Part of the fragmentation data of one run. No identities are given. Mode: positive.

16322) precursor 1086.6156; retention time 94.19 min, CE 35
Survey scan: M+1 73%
623.4132   999
464.4470   334
1068.5740   235
746.3534   233
664.4623   128
740.5524   83
538.1579   63
686.2593   51

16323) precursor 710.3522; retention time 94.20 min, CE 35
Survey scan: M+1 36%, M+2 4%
597.2985   999
512.3514   127

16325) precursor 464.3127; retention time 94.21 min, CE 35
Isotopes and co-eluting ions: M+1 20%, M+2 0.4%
447.4132   999
446.3817   504
310.3301   174

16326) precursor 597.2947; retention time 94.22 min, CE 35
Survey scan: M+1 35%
512.3299   999
286.2538   936
312.2037   205
201.1225   104
484.3161   99
449.3134   91
227.1355   85
427.2653   64

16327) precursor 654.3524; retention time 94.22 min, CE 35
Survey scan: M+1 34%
623.2610   999
635.6821   799
636.6565   297
569.2185   98
389.2939   71
637.6443   67
611.7357   63
374.2421   55
618.3943   50
387.0491   50
522.3442   42
505.1721   40

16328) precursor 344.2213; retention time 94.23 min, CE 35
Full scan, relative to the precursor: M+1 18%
222.1199   999
314.2883   980
241.2025   708
315.1937   643
135.0020   608
259.1298   465
242.2309   422
223.2425   391
229.1404   244
327.1739   217
260.1631   183
174.9575   123
309.3831   119
326.2105   114
212.1387   97
182.1372   95
177.0912   81
210.9962   81

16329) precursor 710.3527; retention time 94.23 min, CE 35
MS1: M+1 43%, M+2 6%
597.2919   999
512.2502   119
623.3624   45

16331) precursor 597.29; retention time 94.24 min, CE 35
512.2077   999
286.1541   662
312.2689   166
484.3812   91
201.0462   83
449.4890   61
226.9801   58

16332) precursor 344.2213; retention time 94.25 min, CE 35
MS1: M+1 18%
314.2692   999
222.1792   713
241.2268   587
134.9167   368
259.2016   366
315.3406   329
223.1073   250
242.1913   222
229.0963   185
211.0369   181
327.3351   136
98.0193   103
136.0057   89
260.1432   80
183.2021   67
175.1086   65
230.1725   56
326.3119   56

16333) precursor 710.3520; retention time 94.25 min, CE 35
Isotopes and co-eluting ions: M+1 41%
597.2599   999
512.2589   191

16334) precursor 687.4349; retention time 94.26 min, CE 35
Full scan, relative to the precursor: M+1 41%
344.2949   999
669.1843   40

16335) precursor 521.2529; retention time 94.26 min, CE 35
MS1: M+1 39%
273.1319   999
502.4406   679
397.3623   400
249.1089   351
503.4352   211
183.9712   107
148.9545   95
411.3355   77
231.1096   62
396.6626   43
213.1444   43
163.0575   41

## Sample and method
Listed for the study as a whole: food metagenome, blank sample
Instrument: LTQ-FT (Thermo Fisher Scientific)
Sample: food: Pork sausage Vienna; organism: food metagenome
Title: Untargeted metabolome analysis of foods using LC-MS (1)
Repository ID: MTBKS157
